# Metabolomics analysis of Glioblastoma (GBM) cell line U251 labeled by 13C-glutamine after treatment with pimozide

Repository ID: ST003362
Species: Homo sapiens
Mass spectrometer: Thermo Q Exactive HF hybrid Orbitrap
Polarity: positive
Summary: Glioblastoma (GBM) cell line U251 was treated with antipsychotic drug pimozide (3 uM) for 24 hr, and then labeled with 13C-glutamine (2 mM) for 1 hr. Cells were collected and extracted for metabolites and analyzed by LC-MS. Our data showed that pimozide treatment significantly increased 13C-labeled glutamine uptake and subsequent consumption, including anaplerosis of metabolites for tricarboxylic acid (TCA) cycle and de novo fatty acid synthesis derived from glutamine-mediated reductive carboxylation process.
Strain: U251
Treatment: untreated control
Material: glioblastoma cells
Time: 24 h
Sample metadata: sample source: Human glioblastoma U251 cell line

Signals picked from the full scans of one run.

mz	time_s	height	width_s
223.094	132	1.3e6	1
149.023	132	1.3e6	1
209.078	133	1.5e6	1
169.086	133	1.3e6	1
130.159	133	2.9e6	1
123.055	134	2.0e7	2
150.058	134	7.9e6	13
133.032	134	1.9e6	13
266.172	136	8.2e6	3
282.146	136	1.9e6	3
244.190	136	1.6e7	3
226.180	136	1.1e7	3
61.028	138	2.3e6	11
146.027	141	6.3e6	17
148.042	141	1.3e6	16
204.123	142	7.7e6	16
129.052	144	1.9e6	2
230.175	144	2.9e6	1
212.164	144	2.9e6	1
252.157	144	2.1e6	1
246.170	145	3.6e6	2
198.149	146	3.9e6	2
216.159	146	2.9e6	2
238.141	146	2.7e6	2
335.089	148	1.2e6	14
257.099	148	1.2e6	3
122.096	148	1.8e6	11
308.090	149	3.6e7	14
313.107	149	9.2e6	14
330.072	149	5.0e6	14
310.084	149	1.5e6	14
170.081	149	1.0e7	15
309.094	150	4.4e6	14
232.154	150	2.4e6	5
156.077	152	4.0e6	14
170.117	182	1.3e6	9
132.102	207	8.7e7	6
86.096	207	1.6e7	5
182.081	208	4.1e7	8
136.075	208	6.3e6	8
123.044	208	2.2e6	8
147.044	208	1.2e6	8
165.054	208	6.5e6	8
119.049	208	1.2e6	8
344.058	212	2.1e6	9
322.076	212	8.4e6	9
156.077	222	5.0e6	12
170.081	224	1.4e7	12
132.102	229	1.1e8	14
86.096	229	1.7e7	15
349.117	241	4.5e6	12
61.028	249	1.2e6	2
123.044	249	1.8e6	11
613.156	249	1.6e6	20
307.082	249	2.2e6	23
309.591	249	1.3e6	22
182.081	250	3.2e7	11
165.054	250	5.0e6	11
136.075	250	4.9e6	11
130.159	254	3.6e6	3
246.152	255	2.2e6	5
210.089	257	1.2e6	2
176.037	257	2.2e6	6
246.169	257	1.7e7	1
230.247	258	1.4e6	1
244.154	258	1.3e6	1
232.154	258	5.1e7	1
122.096	258	1.7e7	2
274.274	258	2.4e6	1
218.138	260	5.5e7	2
102.127	260	5.4e6	5
246.152	264	1.2e6	5
160.133	268	1.2e6	5
192.069	268	1.2e6	3
322.076	269	7.7e6	10
344.058	269	1.5e6	11
104.107	270	1.9e8	9
204.123	270	1.8e6	5
146.027	270	2.5e7	6
100.021	270	1.4e6	6
786.596	275	2.0e6	3
760.580	276	4.0e6	3
758.564	276	2.4e6	3
732.550	277	3.2e6	3
61.028	280	6.3e6	18
562.305	283	1.5e6	1
636.341	284	1.3e6	1
290.268	284	1.5e6	1
190.089	285	1.6e6	2
703.571	285	1.3e6	1
298.096	286	1.4e7	1
242.099	288	8.1e7	2
461.209	288	3.0e7	2
258.073	288	7.0e6	2
202.107	288	6.3e6	2
184.096	288	2.4e6	2
220.117	288	4.5e8	2
524.370	290	1.6e6	2
522.355	291	1.5e6	2
496.339	292	2.4e6	2
